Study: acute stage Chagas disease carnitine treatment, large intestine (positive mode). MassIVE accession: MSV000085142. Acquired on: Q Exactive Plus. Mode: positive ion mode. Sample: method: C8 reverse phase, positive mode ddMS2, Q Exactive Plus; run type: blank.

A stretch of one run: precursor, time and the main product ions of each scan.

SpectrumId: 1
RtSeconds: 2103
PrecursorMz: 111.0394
mz_values: [78.999, 88.005, 97.010]
intensity_values: [16, 100, 20]

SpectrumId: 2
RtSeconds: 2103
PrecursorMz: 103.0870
mz_values: [56.965, 58.066, 58.961, 59.061, 60.045, 70.013, 71.011, 75.100, 79.018, 86.060]
intensity_values: [28, 5, 6, 100, 7, 6, 3, 2, 10, 4]

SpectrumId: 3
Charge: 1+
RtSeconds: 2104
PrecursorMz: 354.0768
mz_values: [62.982, 104.008, 104.992, 132.987, 146.018, 216.024, 226.068, 244.079, 336.065, 354.076]
intensity_values: [15, 8, 22, 81, 11, 14, 9, 39, 26, 100]

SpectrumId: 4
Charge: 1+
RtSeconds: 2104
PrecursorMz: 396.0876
mz_values: [62.982, 104.008, 104.993, 132.987, 144.039, 172.034, 216.024, 286.089, 336.066, 396.087]
intensity_values: [21, 14, 34, 13, 7, 9, 35, 4, 100, 52]

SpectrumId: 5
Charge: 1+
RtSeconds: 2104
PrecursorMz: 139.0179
mz_values: [56.943, 56.965, 70.066, 83.050, 97.065, 97.076, 97.992, 116.002, 121.040, 121.076]
intensity_values: [4, 100, 4, 4, 4, 4, 15, 4, 19, 5]

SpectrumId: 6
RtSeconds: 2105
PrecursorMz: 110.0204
mz_values: [68.994, 69.045, 72.938, 77.999, 87.004, 89.009, 90.948, 96.009, 98.014, 110.020]
intensity_values: [3, 9, 5, 55, 100, 3, 4, 6, 2, 7]

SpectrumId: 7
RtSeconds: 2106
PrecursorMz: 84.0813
mz_values: [55.055, 56.050, 57.053, 67.055, 69.058, 82.066, 84.081]
intensity_values: [2, 25, 1, 1, 1, 1, 100]

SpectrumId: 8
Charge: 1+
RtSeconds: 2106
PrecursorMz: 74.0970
mz_values: [56.050, 57.034, 57.045, 57.071, 70.066, 74.097]
intensity_values: [43, 17, 6, 1, 1, 100]

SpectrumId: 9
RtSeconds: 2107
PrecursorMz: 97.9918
mz_values: [55.055, 56.050, 56.965, 57.045, 70.066, 81.045]
intensity_values: [4, 7, 100, 10, 21, 8]

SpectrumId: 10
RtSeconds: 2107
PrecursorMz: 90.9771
mz_values: [65.039, 68.038, 71.069, 73.085]
intensity_values: [19, 4, 5, 100]

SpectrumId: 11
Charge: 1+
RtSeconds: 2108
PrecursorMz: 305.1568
mz_values: [62.982, 63.013, 64.978, 113.060, 114.063, 164.920, 168.936, 246.737, 254.896, 305.156]
intensity_values: [2, 2, 7, 7, 3, 2, 3, 2, 2, 100]

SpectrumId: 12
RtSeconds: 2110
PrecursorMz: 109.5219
mz_values: [69.045, 72.938, 77.999, 82.065, 86.007, 87.004, 89.009, 90.948, 96.010, 98.014]
intensity_values: [10, 4, 55, 3, 3, 100, 3, 3, 6, 4]

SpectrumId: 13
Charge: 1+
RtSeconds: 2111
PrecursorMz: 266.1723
mz_values: [51.902, 55.055, 56.965, 64.978, 199.823, 223.024, 242.917, 243.054, 266.172]
intensity_values: [3, 3, 3, 4, 3, 3, 2, 3, 100]

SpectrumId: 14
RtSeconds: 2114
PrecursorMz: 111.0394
mz_values: [78.999, 88.005, 97.010]
intensity_values: [14, 100, 19]

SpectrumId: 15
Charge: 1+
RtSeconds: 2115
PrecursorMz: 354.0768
mz_values: [62.982, 104.008, 104.992, 132.987, 146.018, 216.024, 226.068, 244.079, 336.066, 354.076]
intensity_values: [15, 10, 25, 93, 11, 17, 10, 40, 27, 100]

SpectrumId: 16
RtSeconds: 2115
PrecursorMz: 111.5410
mz_values: [56.965, 70.066, 78.999, 79.997, 88.005, 89.002, 95.024, 97.010, 98.007, 100.015]
intensity_values: [4, 4, 13, 14, 94, 100, 12, 20, 21, 5]

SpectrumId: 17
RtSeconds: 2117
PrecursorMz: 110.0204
mz_values: [69.045, 72.938, 77.999, 87.004, 90.948, 96.010, 110.020]
intensity_values: [9, 5, 53, 100, 3, 4, 3]

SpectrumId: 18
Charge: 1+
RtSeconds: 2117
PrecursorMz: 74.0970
mz_values: [56.050, 57.034, 57.045, 57.070, 70.066, 74.097]
intensity_values: [40, 16, 5, 1, 1, 100]

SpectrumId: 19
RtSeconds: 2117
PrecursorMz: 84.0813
mz_values: [55.055, 56.050, 57.054, 67.055, 82.065, 84.081]
intensity_values: [2, 23, 1, 2, 1, 100]

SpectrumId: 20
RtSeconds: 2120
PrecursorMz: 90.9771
mz_values: [65.039, 71.056, 73.078, 73.085]
intensity_values: [23, 11, 13, 100]

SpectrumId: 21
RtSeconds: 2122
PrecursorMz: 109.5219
mz_values: [68.050, 69.045, 72.938, 74.998, 77.999, 82.066, 86.007, 87.004, 96.010, 98.014]
intensity_values: [3, 9, 5, 3, 52, 3, 3, 100, 4, 3]

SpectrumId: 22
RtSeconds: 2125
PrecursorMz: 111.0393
mz_values: [78.999, 88.005, 97.010]
intensity_values: [16, 100, 19]

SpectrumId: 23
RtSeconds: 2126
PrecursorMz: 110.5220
mz_values: [69.045, 77.999, 78.999, 87.004, 88.005, 97.010]
intensity_values: [3, 14, 14, 24, 100, 19]

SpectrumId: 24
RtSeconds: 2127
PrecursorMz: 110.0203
mz_values: [68.994, 69.045, 72.938, 77.999, 87.004, 90.948, 96.010, 99.013, 110.020]
intensity_values: [3, 10, 4, 51, 100, 3, 4, 2, 4]

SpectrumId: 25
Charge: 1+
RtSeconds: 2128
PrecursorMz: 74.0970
mz_values: [56.050, 57.034, 57.045, 57.070, 70.066, 74.097]
intensity_values: [42, 17, 5, 1, 1, 100]

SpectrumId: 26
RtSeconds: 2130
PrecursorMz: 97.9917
mz_values: [55.055, 56.050, 56.965, 57.045, 70.066, 80.050, 81.045]
intensity_values: [4, 7, 100, 9, 18, 2, 6]

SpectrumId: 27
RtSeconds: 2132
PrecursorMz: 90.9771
mz_values: [65.039, 73.085]
intensity_values: [10, 100]

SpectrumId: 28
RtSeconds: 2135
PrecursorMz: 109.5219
mz_values: [69.045, 72.938, 74.998, 77.999, 86.007, 87.004, 89.009, 90.948, 96.010, 98.014]
intensity_values: [9, 5, 3, 63, 3, 100, 3, 3, 5, 3]

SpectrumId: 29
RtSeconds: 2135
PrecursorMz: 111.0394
mz_values: [56.965, 78.999, 88.005, 97.010]
intensity_values: [2, 18, 100, 22]

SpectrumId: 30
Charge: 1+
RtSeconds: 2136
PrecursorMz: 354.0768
mz_values: [62.982, 104.008, 104.992, 132.987, 146.019, 216.024, 226.068, 244.078, 336.065, 354.076]
intensity_values: [14, 9, 22, 84, 12, 13, 9, 38, 24, 100]

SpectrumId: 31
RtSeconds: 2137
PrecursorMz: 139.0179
mz_values: [56.050, 56.965, 70.065, 81.044, 94.040, 97.065, 97.992, 116.002, 121.040, 121.076]
intensity_values: [3, 100, 3, 3, 3, 3, 16, 6, 28, 11]

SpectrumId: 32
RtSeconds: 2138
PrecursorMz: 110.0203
mz_values: [69.045, 72.938, 77.999, 87.004, 90.948, 96.010, 110.020]
intensity_values: [8, 4, 53, 100, 2, 5, 4]

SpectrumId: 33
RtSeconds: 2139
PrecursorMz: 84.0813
mz_values: [55.055, 56.050, 57.054, 67.055, 82.066, 84.081]
intensity_values: [1, 25, 1, 2, 1, 100]

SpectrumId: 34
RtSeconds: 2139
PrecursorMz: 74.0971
mz_values: [56.050, 57.034, 57.045, 57.071, 70.066, 74.097]
intensity_values: [42, 17, 5, 2, 1, 100]

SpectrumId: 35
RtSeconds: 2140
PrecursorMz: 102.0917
mz_values: [56.965, 58.066, 60.045, 60.081, 61.008, 70.013, 74.097, 79.018, 88.023, 102.092]
intensity_values: [100, 6, 3, 7, 6, 37, 8, 50, 7, 15]

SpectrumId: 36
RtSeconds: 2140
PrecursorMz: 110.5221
mz_values: [69.045, 77.999, 78.999, 87.004, 88.005, 97.010]
intensity_values: [3, 12, 14, 25, 100, 19]

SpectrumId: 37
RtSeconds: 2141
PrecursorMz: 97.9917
mz_values: [55.055, 56.050, 56.965, 57.045, 70.066, 81.045]
intensity_values: [2, 5, 100, 8, 19, 5]

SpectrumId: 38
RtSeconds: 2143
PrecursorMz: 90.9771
mz_values: [65.039, 71.069, 73.085]
intensity_values: [27, 7, 100]

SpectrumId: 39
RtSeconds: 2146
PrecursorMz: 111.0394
mz_values: [78.999, 88.005, 97.010]
intensity_values: [14, 100, 22]

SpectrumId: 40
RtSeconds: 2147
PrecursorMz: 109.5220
mz_values: [69.045, 72.938, 74.998, 77.999, 82.066, 86.007, 87.004, 90.948, 96.010, 98.014]
intensity_values: [8, 5, 3, 56, 4, 4, 100, 3, 4, 4]

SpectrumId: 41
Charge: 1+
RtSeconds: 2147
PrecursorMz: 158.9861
mz_values: [58.961, 76.933, 90.977, 94.944, 97.992, 116.002, 117.960, 135.970, 136.008, 158.986]
intensity_values: [11, 55, 26, 13, 14, 9, 100, 13, 4, 12]

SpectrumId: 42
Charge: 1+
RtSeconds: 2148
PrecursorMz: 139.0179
mz_values: [56.965, 69.088, 71.985, 83.050, 93.045, 97.076, 97.992, 111.055, 121.040, 121.076]
intensity_values: [100, 3, 3, 5, 4, 3, 14, 4, 23, 11]

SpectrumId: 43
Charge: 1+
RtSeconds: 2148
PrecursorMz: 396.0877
mz_values: [62.982, 104.009, 104.992, 132.987, 144.039, 172.034, 216.024, 286.089, 336.066, 396.086]
intensity_values: [18, 13, 43, 11, 9, 11, 35, 5, 100, 56]

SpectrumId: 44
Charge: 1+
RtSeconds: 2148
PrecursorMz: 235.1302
mz_values: [57.070, 64.978, 67.055, 90.976, 95.086, 170.925, 189.043, 193.941, 211.952, 235.130]
intensity_values: [7, 7, 5, 5, 5, 14, 14, 8, 5, 100]

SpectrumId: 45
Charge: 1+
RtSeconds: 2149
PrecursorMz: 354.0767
mz_values: [62.982, 104.009, 104.992, 132.987, 146.019, 216.024, 226.068, 244.079, 336.066, 354.076]
intensity_values: [14, 7, 24, 79, 11, 12, 7, 33, 23, 100]

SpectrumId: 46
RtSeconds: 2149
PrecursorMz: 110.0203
mz_values: [68.994, 69.045, 72.938, 77.999, 87.004, 90.948, 96.009, 99.013, 110.020]
intensity_values: [2, 6, 5, 53, 100, 3, 4, 3, 4]

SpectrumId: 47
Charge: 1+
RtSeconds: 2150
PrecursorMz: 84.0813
mz_values: [55.055, 56.050, 57.054, 57.070, 67.055, 69.058, 82.065, 84.081]
intensity_values: [2, 24, 1, 1, 2, 1, 1, 100]

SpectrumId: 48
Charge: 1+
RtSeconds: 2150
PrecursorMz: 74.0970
mz_values: [56.050, 57.034, 57.045, 57.070, 70.066, 74.097]
intensity_values: [41, 16, 5, 1, 1, 100]

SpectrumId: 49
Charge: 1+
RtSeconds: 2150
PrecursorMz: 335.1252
mz_values: [62.982, 64.978, 105.951, 216.921, 253.161, 266.900, 282.892, 335.123]
intensity_values: [6, 21, 5, 5, 5, 6, 5, 100]

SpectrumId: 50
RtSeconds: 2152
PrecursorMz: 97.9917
mz_values: [55.055, 56.050, 56.965, 57.045, 70.066, 80.050, 81.045]
intensity_values: [4, 8, 100, 8, 18, 4, 7]

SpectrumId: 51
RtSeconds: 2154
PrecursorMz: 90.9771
mz_values: [65.039, 71.050, 73.085]
intensity_values: [30, 6, 100]

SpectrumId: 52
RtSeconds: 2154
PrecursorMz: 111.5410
mz_values: [69.045, 70.066, 78.999, 79.997, 88.005, 89.002, 95.024, 97.010, 98.007, 100.014]
intensity_values: [7, 4, 15, 12, 100, 97, 13, 19, 21, 6]

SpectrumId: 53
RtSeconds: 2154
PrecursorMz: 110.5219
mz_values: [69.045, 77.999, 78.999, 83.061, 87.004, 88.005, 97.010]
intensity_values: [3, 15, 12, 2, 24, 100, 19]

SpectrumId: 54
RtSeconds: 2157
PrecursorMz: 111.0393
mz_values: [78.999, 88.005, 97.010]
intensity_values: [16, 100, 20]

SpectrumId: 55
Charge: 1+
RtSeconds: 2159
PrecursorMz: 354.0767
mz_values: [62.982, 104.008, 104.992, 132.987, 146.018, 172.034, 216.023, 244.079, 336.065, 354.076]
intensity_values: [13, 9, 20, 83, 11, 8, 14, 35, 20, 100]

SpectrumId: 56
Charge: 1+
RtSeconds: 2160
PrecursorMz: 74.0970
mz_values: [56.050, 57.034, 57.045, 57.070, 70.066, 74.097]
intensity_values: [41, 17, 5, 1, 1, 100]

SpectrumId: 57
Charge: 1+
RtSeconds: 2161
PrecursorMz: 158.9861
mz_values: [58.961, 76.933, 90.977, 94.944, 97.992, 116.002, 117.960, 134.012, 135.970, 158.986]
intensity_values: [11, 53, 28, 14, 16, 12, 100, 4, 11, 11]

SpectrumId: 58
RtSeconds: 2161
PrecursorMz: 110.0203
mz_values: [68.050, 69.045, 72.937, 77.999, 87.004, 90.948, 93.045, 96.010, 110.020]
intensity_values: [2, 8, 4, 49, 100, 3, 2, 5, 3]

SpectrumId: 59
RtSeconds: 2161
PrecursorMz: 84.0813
mz_values: [55.055, 56.050, 57.054, 67.055, 69.058, 84.081]
intensity_values: [2, 25, 1, 2, 1, 100]

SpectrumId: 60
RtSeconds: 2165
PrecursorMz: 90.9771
mz_values: [65.039, 73.085, 90.977]
intensity_values: [22, 100, 6]

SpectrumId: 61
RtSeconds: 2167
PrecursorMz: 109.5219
mz_values: [68.994, 69.045, 72.937, 74.998, 77.999, 82.065, 87.004, 90.948, 96.010, 98.014]
intensity_values: [2, 7, 4, 3, 51, 3, 100, 2, 3, 3]

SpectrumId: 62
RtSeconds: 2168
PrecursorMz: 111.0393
mz_values: [78.999, 88.005, 97.010]
intensity_values: [15, 100, 20]

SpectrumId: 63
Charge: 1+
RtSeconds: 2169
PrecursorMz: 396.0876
mz_values: [62.982, 104.008, 104.993, 132.987, 144.039, 172.035, 198.050, 216.024, 336.066, 396.087]
intensity_values: [18, 15, 38, 11, 8, 10, 4, 36, 100, 52]

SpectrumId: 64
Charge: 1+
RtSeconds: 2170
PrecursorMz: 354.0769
mz_values: [62.982, 104.008, 104.992, 132.987, 146.019, 216.024, 226.068, 244.078, 336.066, 354.076]
intensity_values: [15, 12, 22, 79, 13, 15, 9, 38, 22, 100]

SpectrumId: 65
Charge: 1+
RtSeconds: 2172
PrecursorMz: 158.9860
mz_values: [58.961, 76.933, 90.977, 94.944, 97.992, 116.002, 117.960, 135.970, 136.008, 158.986]
intensity_values: [10, 55, 27, 13, 16, 10, 100, 13, 4, 13]

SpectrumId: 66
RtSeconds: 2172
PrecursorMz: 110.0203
mz_values: [68.994, 69.045, 72.938, 77.999, 87.004, 90.948, 96.010, 110.020]
intensity_values: [3, 7, 4, 60, 100, 2, 4, 4]

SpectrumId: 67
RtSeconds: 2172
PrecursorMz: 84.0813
mz_values: [55.055, 56.050, 57.054, 57.070, 67.055, 69.058, 82.066, 84.081]
intensity_values: [2, 25, 1, 1, 2, 1, 1, 100]

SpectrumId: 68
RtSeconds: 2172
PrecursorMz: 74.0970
mz_values: [56.050, 57.034, 57.045, 57.070, 70.066, 74.097]
intensity_values: [43, 17, 5, 1, 1, 100]

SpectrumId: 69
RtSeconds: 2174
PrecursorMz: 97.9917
mz_values: [55.055, 56.050, 56.965, 57.045, 70.066, 80.050, 81.045]
intensity_values: [3, 4, 100, 8, 15, 3, 6]

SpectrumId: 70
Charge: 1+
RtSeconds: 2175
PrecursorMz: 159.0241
mz_values: [58.961, 76.933, 90.977, 94.944, 97.992, 116.002, 117.960, 117.997, 135.970, 136.008]
intensity_values: [10, 53, 28, 13, 14, 9, 100, 4, 13, 4]

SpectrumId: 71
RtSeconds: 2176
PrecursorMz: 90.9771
mz_values: [62.982, 65.039, 73.085, 86.108]
intensity_values: [5, 12, 100, 5]

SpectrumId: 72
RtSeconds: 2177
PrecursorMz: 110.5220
mz_values: [69.045, 77.999, 78.999, 87.004, 88.005, 97.010]
intensity_values: [3, 16, 13, 25, 100, 20]

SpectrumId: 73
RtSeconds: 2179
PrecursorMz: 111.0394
mz_values: [78.999, 88.005, 97.010]
intensity_values: [15, 100, 18]

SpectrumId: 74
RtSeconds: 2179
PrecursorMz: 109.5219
mz_values: [68.994, 69.045, 72.938, 74.998, 77.999, 86.007, 87.004, 90.948, 96.010, 98.014]
intensity_values: [3, 8, 4, 3, 53, 2, 100, 3, 4, 2]

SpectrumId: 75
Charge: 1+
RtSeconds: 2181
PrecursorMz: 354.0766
mz_values: [62.982, 104.008, 104.992, 132.987, 146.018, 216.024, 226.068, 244.078, 336.065, 354.076]
intensity_values: [16, 12, 25, 89, 14, 14, 8, 35, 27, 100]

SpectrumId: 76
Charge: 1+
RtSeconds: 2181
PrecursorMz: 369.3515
mz_values: [81.070, 93.070, 95.086, 109.101, 119.086, 135.117, 147.117, 161.132, 301.211, 369.349]
intensity_values: [38, 20, 36, 38, 24, 34, 45, 36, 20, 100]

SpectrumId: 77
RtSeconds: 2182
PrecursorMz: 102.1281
mz_values: [56.965, 58.066, 60.081, 61.008, 70.013, 74.097, 79.018, 84.081, 88.023, 102.128]
intensity_values: [100, 5, 5, 7, 40, 4, 39, 4, 5, 35]

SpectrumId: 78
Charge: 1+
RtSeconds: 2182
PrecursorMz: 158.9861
mz_values: [58.961, 76.933, 90.977, 94.944, 97.992, 116.002, 117.960, 118.968, 135.970, 158.986]
intensity_values: [11, 61, 29, 13, 16, 10, 100, 4, 12, 13]

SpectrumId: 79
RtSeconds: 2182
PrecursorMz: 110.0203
mz_values: [68.994, 69.045, 72.938, 77.999, 87.004, 90.948, 96.010, 110.020]
intensity_values: [2, 9, 3, 54, 100, 3, 4, 4]

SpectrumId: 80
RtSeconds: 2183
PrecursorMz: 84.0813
mz_values: [55.055, 56.050, 57.053, 67.055, 84.081]
intensity_values: [2, 25, 1, 2, 100]

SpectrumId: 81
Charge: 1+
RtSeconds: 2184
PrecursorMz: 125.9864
mz_values: [59.061, 68.050, 70.066, 84.045, 84.960, 102.971, 108.044, 109.040, 109.076, 125.986]
intensity_values: [4, 5, 3, 6, 100, 6, 3, 3, 4, 6]

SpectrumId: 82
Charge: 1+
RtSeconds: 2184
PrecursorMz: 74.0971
mz_values: [56.050, 57.034, 57.045, 57.070, 74.097]
intensity_values: [40, 16, 5, 1, 100]

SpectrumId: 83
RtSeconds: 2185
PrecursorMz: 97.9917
mz_values: [56.050, 56.965, 57.045, 70.066, 80.050, 81.045]
intensity_values: [6, 100, 8, 16, 3, 7]

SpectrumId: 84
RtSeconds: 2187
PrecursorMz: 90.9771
mz_values: [55.906, 65.039, 73.085]
intensity_values: [4, 10, 100]

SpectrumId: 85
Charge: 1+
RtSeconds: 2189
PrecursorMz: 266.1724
mz_values: [56.965, 58.089, 64.978, 100.076, 127.934, 243.090, 266.171]
intensity_values: [6, 3, 3, 3, 3, 4, 100]

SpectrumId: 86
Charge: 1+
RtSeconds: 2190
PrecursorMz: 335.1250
mz_values: [64.978, 68.879, 228.127, 275.095, 315.901, 335.124]
intensity_values: [6, 4, 4, 5, 5, 100]

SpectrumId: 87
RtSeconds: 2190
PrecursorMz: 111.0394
mz_values: [56.965, 78.999, 88.005, 97.010]
intensity_values: [2, 16, 100, 22]

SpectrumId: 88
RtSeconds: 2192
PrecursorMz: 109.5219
mz_values: [68.994, 69.045, 72.938, 77.999, 82.066, 86.007, 87.004, 90.948, 96.010, 98.014]
intensity_values: [3, 8, 5, 54, 3, 3, 100, 3, 5, 3]

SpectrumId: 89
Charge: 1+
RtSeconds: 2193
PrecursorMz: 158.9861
mz_values: [58.961, 76.933, 90.977, 94.944, 97.992, 116.002, 117.960, 135.970, 136.008, 158.986]
intensity_values: [12, 52, 29, 15, 16, 11, 100, 14, 5, 11]

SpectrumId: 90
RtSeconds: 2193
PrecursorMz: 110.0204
mz_values: [69.045, 72.938, 77.999, 87.004, 90.948, 96.010, 99.014, 110.020]
intensity_values: [11, 4, 55, 100, 2, 4, 2, 4]

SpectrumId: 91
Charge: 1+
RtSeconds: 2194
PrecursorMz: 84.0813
mz_values: [55.055, 56.050, 57.053, 67.055, 70.081, 84.081]
intensity_values: [2, 24, 1, 2, 1, 100]

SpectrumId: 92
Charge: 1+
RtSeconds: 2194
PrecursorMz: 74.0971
mz_values: [56.050, 57.034, 57.045, 57.071, 70.066, 74.097]
intensity_values: [42, 17, 5, 1, 1, 100]

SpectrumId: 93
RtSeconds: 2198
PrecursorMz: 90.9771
mz_values: [65.039, 70.917, 73.085]
intensity_values: [20, 4, 100]

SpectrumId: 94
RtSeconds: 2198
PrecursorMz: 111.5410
mz_values: [69.045, 70.066, 78.999, 79.997, 88.005, 89.002, 95.024, 97.010, 98.008, 100.014]
intensity_values: [5, 4, 13, 10, 100, 98, 15, 21, 22, 3]

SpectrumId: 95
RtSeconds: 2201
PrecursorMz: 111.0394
mz_values: [78.999, 88.005, 97.010]
intensity_values: [15, 100, 20]

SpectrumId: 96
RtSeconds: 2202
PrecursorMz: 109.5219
mz_values: [69.045, 72.938, 74.998, 77.999, 82.065, 86.007, 87.004, 90.948, 96.010, 98.014]
intensity_values: [8, 4, 4, 56, 3, 3, 100, 3, 3, 3]

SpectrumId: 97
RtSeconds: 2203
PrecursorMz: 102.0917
mz_values: [56.965, 58.066, 60.082, 61.008, 70.013, 72.081, 74.097, 79.018, 88.023, 102.091]
intensity_values: [100, 4, 5, 8, 38, 3, 5, 47, 7, 12]

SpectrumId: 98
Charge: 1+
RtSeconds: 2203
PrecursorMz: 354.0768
mz_values: [62.982, 104.009, 104.992, 132.987, 146.019, 216.024, 226.068, 244.079, 336.065, 354.076]
intensity_values: [16, 11, 22, 86, 10, 12, 8, 39, 25, 100]

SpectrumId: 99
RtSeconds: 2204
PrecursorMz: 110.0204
mz_values: [68.050, 69.045, 72.938, 77.999, 87.004, 90.948, 96.010, 110.020]
intensity_values: [2, 8, 4, 52, 100, 4, 3, 4]

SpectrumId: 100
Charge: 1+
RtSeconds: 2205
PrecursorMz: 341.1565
mz_values: [57.070, 64.978, 121.865, 164.919, 195.062, 213.073, 237.108, 273.179, 299.108, 341.156]
intensity_values: [2, 5, 1, 1, 1, 11, 11, 1, 6, 100]
